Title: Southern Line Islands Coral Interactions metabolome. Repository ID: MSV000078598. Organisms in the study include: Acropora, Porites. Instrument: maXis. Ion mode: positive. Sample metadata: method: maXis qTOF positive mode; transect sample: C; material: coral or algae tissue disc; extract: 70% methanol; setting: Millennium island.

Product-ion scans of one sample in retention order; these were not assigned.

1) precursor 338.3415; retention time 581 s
# mz,relative abundance
75.0917,4.2
93.0728,8.5
100.0756,33.1
107.0830,59.9
109.1025,40.1
114.0871,21.1
121.0963,25.3
123.0379,24.6
125.0996,27.5
131.0021,22.5
133.0580,26.8
137.0966,32.4
158.9623,23.2
171.1103,12.7
179.1243,28.9
181.0874,29.6
201.8644,20.4
221.1247,31.0
223.1002,29.6
233.1883,29.6
238.0458,20.4
266.2864,31.0
277.1418,28.2
279.1533,14.8
300.7719,21.8
305.1403,24.6
336.3302,23.2
338.3420,100.0

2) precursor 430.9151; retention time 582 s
# mz,relative abundance
113.8938,98.1
158.9550,88.9
162.0942,81.5
163.1532,79.6
165.0912,94.4
167.0704,94.4
170.0004,74.1
199.7914,96.3
205.1495,70.3
219.0550,79.6
226.9492,70.3
231.1656,70.3
265.1124,79.6
279.1434,87.0
283.1446,98.1
283.2015,83.3
285.1408,92.6
287.0934,68.5
291.2273,68.5
311.2820,94.4
313.1891,72.2
320.1841,81.5
331.2542,70.3
343.2237,100.0
347.1173,81.5
361.2679,75.9
364.1790,88.9
371.2164,68.5
371.3391,70.3
372.2333,87.0
387.2292,75.9
387.2807,70.3
390.3737,70.3
415.2729,72.2
428.2459,88.9
429.2815,96.3

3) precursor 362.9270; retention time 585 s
# mz,relative abundance
104.9639,15.5
123.0424,16.2
158.9645,52.5
188.8910,17.8
191.0706,12.1
199.0857,17.2
207.0893,12.1
209.1163,11.8
214.1105,14.5
223.1029,13.1
226.9503,31.0
229.1333,15.1
235.1006,12.5
247.1684,12.5
249.1060,13.8
249.1437,18.5
249.1758,12.5
251.0818,13.5
259.1344,12.8
273.1363,15.8
275.1339,14.8
279.9383,16.8
294.1672,12.8
295.0178,12.8
296.3388,13.5
302.1262,17.8
303.2203,13.5
304.1950,12.1
305.1608,16.8
305.2546,13.1
329.3222,12.5
347.2281,14.1
360.2013,15.5
360.2454,15.1
361.2331,41.7
361.2694,100.0

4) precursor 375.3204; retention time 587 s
# mz,relative abundance
68.9269,80.4
97.0249,88.3
115.0717,78.4
123.1171,84.3
139.0702,60.8
175.1111,51.0
177.0575,62.8
231.0532,76.5
235.0882,56.9
249.1780,64.7
250.1214,70.6
261.1437,84.3
263.1538,72.5
263.2030,76.5
276.1580,52.9
287.1635,62.8
287.2310,80.4
291.1164,66.7
293.1029,52.9
299.1632,86.3
315.1356,100.0
315.1604,60.8
315.1851,88.3
319.1490,80.4
319.1870,80.4
329.1558,60.8
329.2316,68.7
332.2249,66.7
359.1800,96.1
359.2385,62.8
359.2649,49.0
360.3521,92.1
368.3146,52.9
372.2632,60.8
372.3860,52.9
373.2179,64.7

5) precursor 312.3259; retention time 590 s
# mz,relative abundance
110.1028,20.7
111.0970,22.7
116.1029,21.2
176.0399,14.6
183.0911,13.6
190.0695,22.2
191.1796,23.7
198.1185,6.1
203.1080,20.7
215.1378,17.7
238.2549,16.2
256.2628,18.7
290.8287,20.7
294.3197,16.2
310.1465,12.1
310.3183,26.8
312.3255,100.0

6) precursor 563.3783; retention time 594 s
# mz,relative abundance
107.0871,9.1
109.0631,8.9
149.1324,9.9
158.9619,25.4
178.2065,11.1
195.0905,15.9
205.1295,12.4
206.1256,10.1
226.9491,43.7
251.1323,16.3
267.1186,11.3
277.1783,16.7
288.9207,10.1
308.1167,9.1
322.0744,10.9
333.2713,10.1
350.2094,9.1
362.2824,9.5
375.2191,10.1
418.3856,10.3
425.2364,10.9
436.7725,13.4
451.5367,10.3
458.3969,11.1
491.3409,9.7
501.4510,10.7
503.2621,11.3
522.0483,9.3
544.4479,12.8
546.4233,9.1
548.5795,9.3
560.4875,28.2
561.3508,18.1
561.4211,12.6
561.4714,17.9
563.3779,100.0

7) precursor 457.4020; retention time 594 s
# mz,relative abundance
109.0986,21.3
111.1155,17.0
121.0611,20.0
123.1161,22.6
133.1038,17.8
135.1113,17.4
137.0918,21.3
165.0774,17.8
180.0613,24.4
182.1253,19.1
184.8903,21.7
193.0911,23.5
203.0650,20.4
235.0855,23.5
245.1451,17.0
255.0530,20.9
267.1281,17.0
282.3177,19.1
302.1574,21.7
307.2226,19.6
331.1416,22.2
331.2163,22.6
347.2245,17.4
355.7881,17.8
383.2504,19.6
399.2531,17.8
399.2832,17.4
403.2148,18.7
403.3221,17.4
411.6828,17.0
443.3352,17.4
454.2723,19.6
455.2811,20.0
455.3051,17.8
455.4961,17.8
457.3959,100.0

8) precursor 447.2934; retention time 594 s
# mz,relative abundance
121.0984,7.1
123.0753,6.8
123.1195,8.1
135.1113,7.9
137.0988,8.4
151.1045,7.1
155.1436,8.4
158.9617,11.0
163.0762,8.9
176.9677,7.9
178.9798,7.3
189.8579,7.6
228.7660,6.8
245.0734,8.1
263.2001,7.1
265.1410,8.4
303.1939,7.6
309.1233,7.0
319.1980,7.3
333.1983,7.4
345.2403,7.1
360.2846,7.4
362.1760,8.4
380.9656,9.4
383.2643,7.1
385.1804,12.0
387.1672,8.3
390.3065,9.9
399.0566,7.0
399.4583,9.4
442.1710,7.6
445.2132,11.2
445.2723,9.2
445.3352,11.2
445.3483,13.9
447.2891,100.0

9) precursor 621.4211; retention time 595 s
# mz,relative abundance
108.0820,12.4
133.0854,9.9
139.0774,9.7
164.0714,10.6
193.0828,19.4
197.1472,10.2
200.9830,13.3
223.0911,17.4
226.9498,29.1
233.1487,11.7
242.9221,11.5
243.0493,10.6
251.1489,13.5
253.0839,11.7
258.1399,10.8
267.1216,10.4
281.1385,10.8
282.3110,17.8
291.1643,9.7
298.9176,15.1
312.1541,11.3
322.2098,9.9
342.2248,11.3
361.2637,10.4
389.2625,11.5
466.5327,10.4
475.2829,11.1
485.3149,9.9
487.4086,9.9
529.4700,10.4
583.9005,10.8
617.5165,9.9
617.9073,10.6
619.3939,16.9
619.4616,9.9
621.4161,100.0

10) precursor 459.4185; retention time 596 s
# mz,relative abundance
45.9594,12.4
109.0983,8.8
120.9846,9.4
135.1137,10.7
137.0663,11.5
187.1528,10.3
213.1654,8.8
237.1439,9.2
253.0895,9.0
254.8816,9.0
269.1326,8.5
269.7500,8.5
291.1849,10.5
309.2006,9.2
322.2780,10.9
328.3085,8.5
331.2686,8.8
333.2712,8.5
347.2542,9.6
357.2013,8.5
371.2662,11.7
374.3405,9.0
375.1708,9.6
389.2519,9.4
399.2851,13.0
403.2145,15.6
404.1943,8.8
405.2112,10.3
415.2334,10.3
426.2424,8.8
427.3238,9.0
432.1389,12.4
441.2888,12.4
450.7291,9.0
457.3997,24.8
459.4169,100.0

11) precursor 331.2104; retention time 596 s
# mz,relative abundance
119.0051,48.5
119.0811,67.2
121.0634,78.1
122.0993,62.5
123.1130,40.6
124.0755,68.8
140.9805,100.0
141.0396,43.8
165.0418,59.4
189.0499,54.7
189.0828,45.3
191.0749,28.1
200.8619,82.8
202.0851,76.6
214.1312,65.6
240.2711,76.6
241.0338,68.8
252.1753,39.1
265.1477,39.1
329.1782,48.5

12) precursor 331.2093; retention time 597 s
# mz,relative abundance
107.0872,14.1
132.1002,10.1
140.0746,13.6
153.1054,12.5
169.0909,12.0
178.1349,9.9
205.0755,12.3
207.1299,13.1
209.1081,9.1
219.0492,7.5
219.1199,7.7
238.1658,6.9
240.2559,9.6
249.0876,10.7
249.1222,6.9
264.1765,8.3
264.7397,10.9
275.2434,10.9
319.1879,8.5
329.1945,9.1
329.6697,9.1
331.2052,100.0

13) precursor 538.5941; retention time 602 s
# mz,relative abundance
128.9541,7.0
139.0725,7.6
190.0935,7.5
205.1176,7.2
207.0977,7.0
226.9450,7.2
237.1035,7.0
247.1650,9.3
251.1012,7.5
251.1328,7.0
263.1544,6.9
270.1516,9.3
270.3119,7.5
282.3094,14.7
286.1304,7.3
286.3076,13.9
296.1740,7.0
297.2094,9.2
309.1998,7.0
379.2809,11.5
426.8086,7.3
459.9096,7.5
482.3110,8.6
482.5165,11.6
495.2938,7.8
496.2732,10.4
497.2557,8.2
519.5488,6.9
520.5846,12.1
535.1382,7.0
535.3458,9.3
535.3853,11.9
536.3416,14.7
536.5085,7.5
536.5748,18.8
538.5882,100.0

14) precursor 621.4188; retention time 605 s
# mz,relative abundance
99.0408,13.3
123.0354,12.2
139.1125,12.5
141.0062,13.8
149.1342,11.4
163.1090,11.4
209.0557,12.2
226.9473,28.1
235.1340,11.9
236.1269,11.7
243.0428,12.7
254.2872,12.2
277.0650,12.7
282.3185,16.7
305.1327,13.0
315.2452,13.0
319.2545,13.0
325.0666,12.2
325.1491,12.5
327.2232,12.7
366.1483,12.5
377.8134,11.7
378.2391,12.5
416.2460,18.6
447.2981,11.4
459.3679,11.9
465.2219,12.7
507.4174,11.7
513.4111,15.1
538.5946,11.7
583.3901,11.4
598.7235,11.9
618.5078,19.1
619.3812,23.1
619.4774,19.9
621.4152,100.0

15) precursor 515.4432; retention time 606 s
# mz,relative abundance
123.0768,9.8
135.0397,10.7
173.0135,8.4
189.1320,8.6
192.1494,9.2
215.1576,10.5
263.1164,9.8
273.1472,8.8
297.1655,8.6
301.7911,8.8
315.1823,8.8
359.2166,9.6
363.1769,9.0
379.1849,8.6
387.2224,8.8
397.3492,12.2
426.3205,8.6
429.3124,8.8
445.3523,10.3
447.2772,10.1
449.2810,8.4
449.3147,11.5
455.3908,10.7
459.3433,9.8
478.7434,8.8
501.4019,10.5
513.3215,21.8
513.3389,16.1
513.3553,20.1
513.4208,19.7
513.8691,18.0
515.4416,100.0

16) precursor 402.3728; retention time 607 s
# mz,relative abundance
49.9019,7.7
54.9468,7.7
96.9839,6.7
107.0850,6.0
108.0904,6.4
117.0569,6.9
119.0876,9.0
123.0830,5.9
132.0801,33.5
150.0905,100.0
151.0950,11.4
165.0469,6.3
185.0757,6.2
191.0639,6.7
205.0782,6.2
209.0821,6.9
223.1299,6.0
225.1233,7.3
233.1124,7.9
233.1458,6.0
238.0704,6.3
255.1550,6.6
271.1837,6.9
277.1343,6.7
277.1849,6.3
278.1500,5.9
283.2540,6.4
291.2324,6.0
317.2314,6.2
331.2126,10.6
345.1511,6.6
345.2028,7.2
347.2296,9.3
347.2953,7.2
387.2310,5.9
402.3706,40.1

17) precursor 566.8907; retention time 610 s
# mz,relative abundance
158.9638,56.4
193.0771,10.9
209.0793,12.8
226.9498,100.0
227.9609,12.3
228.8656,12.1
231.0598,11.6
254.2784,20.3
255.2918,11.4
256.2626,11.4
267.2292,19.4
279.2365,16.2
289.1339,13.1
294.9362,11.4
298.9042,13.8
339.1724,11.6
362.9268,11.1
365.2623,12.6
381.1989,10.9
407.2853,10.7
421.2810,11.1
429.2925,11.4
439.3886,11.1
450.4124,11.6
464.2491,10.7
491.2748,14.0
495.5144,12.1
497.1949,11.6
509.4201,12.6
513.6063,12.3
528.3198,11.9
563.3765,30.3
564.3800,38.0
565.2646,11.1
565.3271,26.6
565.3632,22.5

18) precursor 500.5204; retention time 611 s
# mz,relative abundance
109.0948,5.1
119.0508,5.4
123.0425,5.9
123.1242,5.3
147.0421,5.0
158.9616,47.9
165.0854,5.4
177.2065,7.6
181.0823,5.0
197.0778,5.9
226.9505,23.3
226.9788,6.3
240.2930,5.2
245.1332,5.9
247.0846,5.6
250.0782,5.9
254.2765,5.0
259.2693,5.0
271.1968,5.3
303.1068,5.3
339.7668,6.4
361.2758,7.1
383.1956,5.4
429.2231,6.0
441.3301,7.4
455.3684,7.1
460.4536,5.4
462.1335,5.1
463.2766,5.2
479.5341,8.3
485.3273,5.1
485.3919,6.6
497.5504,22.0
497.8162,6.2
498.5518,18.7
500.5206,100.0

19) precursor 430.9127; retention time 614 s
# mz,relative abundance
103.9835,10.1
123.0534,11.2
140.0015,11.2
158.9638,46.5
185.9866,9.3
194.8848,10.4
217.0858,9.7
223.0883,11.4
226.9511,100.0
227.0940,8.9
231.0900,22.4
233.2340,9.9
269.0640,9.5
297.9861,8.9
319.1848,8.5
320.2161,9.7
332.1096,10.4
335.1232,8.5
343.2421,11.6
352.8138,11.0
359.2522,8.7
361.2678,8.9
363.2014,12.7
365.2356,9.1
370.3196,11.4
373.2823,9.5
387.3109,8.7
390.3730,9.1
416.2672,11.8
428.2295,10.6
428.2567,10.6
428.3205,17.6
429.2593,28.7
429.2967,14.8
429.3265,30.0

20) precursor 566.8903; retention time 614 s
# mz,relative abundance
121.0634,9.4
123.1240,10.5
136.8218,13.2
158.9630,28.1
160.0885,10.0
164.0767,10.0
177.0817,9.4
207.1355,9.4
226.9491,100.0
254.1291,11.8
255.2844,10.0
267.1157,11.4
284.2878,13.4
331.2187,10.3
335.2143,10.3
336.1770,11.2
337.1676,13.8
361.2262,9.8
365.0188,10.0
377.2419,10.7
383.2574,10.5
429.3793,9.8
431.2980,10.3
502.4631,11.6
505.3493,19.4
510.5571,16.3
511.3939,10.3
525.4735,10.5
529.2350,9.8
563.3821,24.1
564.2217,9.6
564.3113,12.3
564.3801,18.3
564.8743,11.6
565.3155,15.8
565.3593,24.1

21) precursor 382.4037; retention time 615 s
# mz,relative abundance
56.9084,30.7
63.9478,43.8
100.0716,33.6
120.0757,33.6
121.9695,46.7
125.0172,38.0
132.9869,29.9
144.1386,27.7
151.1366,27.7
158.1530,54.0
158.9673,27.7
159.1180,30.7
159.1557,44.5
177.0447,32.8
177.0791,27.7
180.1139,38.0
191.0281,31.4
198.0426,36.5
207.1756,31.4
209.0677,31.4
209.1195,41.6
215.1102,30.7
222.1411,34.3
245.1360,60.6
265.1667,33.6
274.1711,30.7
284.2978,32.8
296.1474,29.9
311.1354,28.5
315.2014,51.1
325.1283,35.0
328.3210,30.7
334.1984,32.1
344.2236,34.3
363.1807,32.8
382.4016,100.0

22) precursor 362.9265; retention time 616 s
# mz,relative abundance
79.9715,8.4
90.9758,11.3
115.0734,9.9
121.1006,9.6
123.0510,10.1
153.0510,9.6
158.9639,50.1
163.1168,11.1
165.0493,9.0
167.0240,9.6
184.0211,10.5
191.0609,11.3
193.0769,11.1
197.0410,10.5
207.1365,9.4
216.1160,9.9
226.9497,15.4
233.0818,10.7
251.0816,16.6
253.1938,10.3
265.0599,10.3
265.1377,9.2
267.0858,11.1
293.1768,10.5
295.1547,20.1
300.2507,10.3
301.1412,9.9
304.2298,9.0
305.1761,12.5
305.2026,9.4
314.3416,9.0
319.2211,13.3
360.1977,10.1
361.1583,24.2
361.2273,25.0
361.2714,100.0

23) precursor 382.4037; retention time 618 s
# mz,relative abundance
90.9691,14.0
107.9685,11.0
115.0758,15.9
123.0441,12.1
126.1258,12.6
130.1177,11.3
136.0502,11.3
149.0545,14.0
149.1299,9.3
157.9179,11.3
158.1536,100.0
159.1232,16.2
159.1574,17.9
160.1593,14.0
161.1304,12.9
172.1692,19.2
181.0877,14.0
185.1383,15.7
186.1878,22.3
189.0694,10.2
193.0777,11.8
197.1113,13.2
205.1212,10.2
209.0738,9.6
215.1141,15.1
223.0916,10.2
225.1624,13.2
245.0740,9.9
253.1405,9.9
253.1849,11.3
280.1555,12.1
282.3043,14.8
298.3095,13.2
315.1894,9.6
315.2221,11.5
382.3996,77.2

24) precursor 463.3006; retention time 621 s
# mz,relative abundance
123.0402,14.3
132.9892,9.4
135.1184,10.7
142.0579,9.8
157.0935,10.0
165.1646,9.8
192.1136,9.4
203.0710,9.0
205.1838,10.7
206.1628,10.3
207.1757,8.6
218.2016,8.8
237.1053,10.5
242.2797,12.2
254.0785,11.5
263.2166,8.6
294.1917,9.8
304.1852,9.0
333.1624,8.5
345.1883,9.4
363.1794,8.5
373.3286,12.8
385.3958,8.8
389.2524,10.7
397.1590,10.7
397.2310,8.6
403.2627,8.5
405.2889,10.2
443.3468,17.9
460.3096,12.6
460.3380,12.4
461.2574,13.5
461.2794,39.8
461.3228,11.5
461.3524,14.7
463.2998,100.0

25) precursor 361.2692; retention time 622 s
# mz,relative abundance
54.9867,57.7
123.0353,54.6
134.0609,37.1
137.0967,47.4
138.0959,49.5
139.1175,32.0
145.0217,38.1
146.0951,49.5
148.0526,39.2
158.9619,100.0
173.0974,45.4
173.1157,46.4
180.9831,27.8
187.1039,44.3
226.1100,39.2
226.9563,42.3
235.0950,48.5
242.1909,36.1
245.1019,42.3
253.1403,43.3
256.1639,37.1
261.1091,33.0
293.1582,37.1
299.1589,33.0
301.1071,38.1
305.2065,30.9
306.1461,34.0
314.2009,38.1
319.2198,33.0
319.8887,56.7
320.1451,32.0
340.3575,47.4
342.1333,40.2
343.2939,46.4
346.1800,37.1
361.2664,79.4

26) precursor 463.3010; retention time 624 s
# mz,relative abundance
121.0592,18.4
121.1015,17.8
127.0349,10.4
133.0697,12.7
137.0968,11.3
138.8642,12.9
145.1273,10.2
149.1347,11.6
151.1515,21.8
165.0541,10.9
165.0906,12.7
193.1247,10.4
199.0890,17.6
219.0169,11.6
219.1377,10.7
221.1186,10.4
235.1012,12.0
237.1029,15.8
242.2862,47.3
269.1264,13.8
278.1802,10.9
279.2036,11.1
309.1619,10.7
314.2007,10.7
335.2220,12.4
349.1974,16.0
350.3065,10.4
362.2715,10.7
373.2411,10.4
390.2602,12.9
397.2703,10.7
461.2047,13.3
461.2841,45.8
461.3198,10.9
461.3523,44.2
463.3017,100.0

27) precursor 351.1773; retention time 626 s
# mz,relative abundance
45.9136,20.8
103.1370,30.1
114.0873,15.0
118.0605,23.1
120.0824,24.3
122.1021,33.0
123.0378,24.9
133.1018,26.6
135.0838,31.8
145.1010,20.8
149.0253,20.2
155.0820,15.6
158.9801,26.6
165.1161,17.9
172.9823,17.9
177.0899,23.1
185.1195,23.1
195.1129,23.1
207.0985,18.5
219.0994,15.0
223.0916,27.2
225.1206,16.8
235.1348,23.7
237.1381,24.3
239.0882,18.5
257.1334,30.1
265.1837,19.7
271.1316,38.7
283.0612,23.7
289.1771,19.7
290.0147,17.9
291.1576,24.3
293.1755,24.3
309.2150,28.9
322.1783,23.1
349.1857,100.0

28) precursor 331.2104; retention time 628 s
# mz,relative abundance
93.0711,6.0
109.0965,7.5
119.0900,8.3
121.9522,2.9
123.0426,4.6
124.0868,7.7
128.1231,8.5
147.0785,5.2
150.0916,6.7
159.1108,7.2
161.0977,6.8
167.0683,6.2
173.0898,6.7
175.0671,4.9
195.0659,5.0
195.1604,2.0
225.1716,7.3
229.1221,7.2
233.1129,2.4
243.1432,5.0
252.7514,6.5
259.1642,5.5
265.2164,9.0
266.9468,3.6
268.2665,6.2
273.1807,3.1
275.1324,7.5
287.1581,5.2
287.1918,4.2
288.1302,6.2
293.1417,4.9
301.1663,6.0
329.1536,6.7
329.1872,11.2
329.2584,3.7
331.2082,100.0

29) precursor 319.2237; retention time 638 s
# mz,relative abundance
105.0684,80.8
112.8805,23.1
123.0427,57.7
123.0780,100.0
165.0857,86.6
165.1292,76.9
221.1432,59.6
235.1444,88.4
249.1416,61.6
255.0985,76.9
259.1516,94.2
317.2002,73.1
317.2394,92.3

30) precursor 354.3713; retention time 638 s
# mz,relative abundance
98.0940,16.2
102.0912,34.0
109.0987,24.5
112.1148,19.0
116.1074,19.0
121.0397,17.4
121.0988,14.6
153.0491,13.8
161.0195,15.8
161.1332,19.8
166.9368,11.5
181.0786,23.3
213.1602,11.1
219.0526,15.0
223.0979,14.6
224.1456,14.6
238.1632,16.6
241.0870,17.4
245.1305,19.0
247.1883,15.4
252.7801,14.6
256.1327,12.3
256.2569,12.3
284.2840,17.0
294.1719,11.9
298.3105,20.2
299.2044,9.1
312.3276,13.0
334.2176,14.2
336.2327,13.0
336.3638,35.2
337.2809,16.6
337.3614,13.0
338.3683,16.2
352.1946,15.0
354.3726,100.0
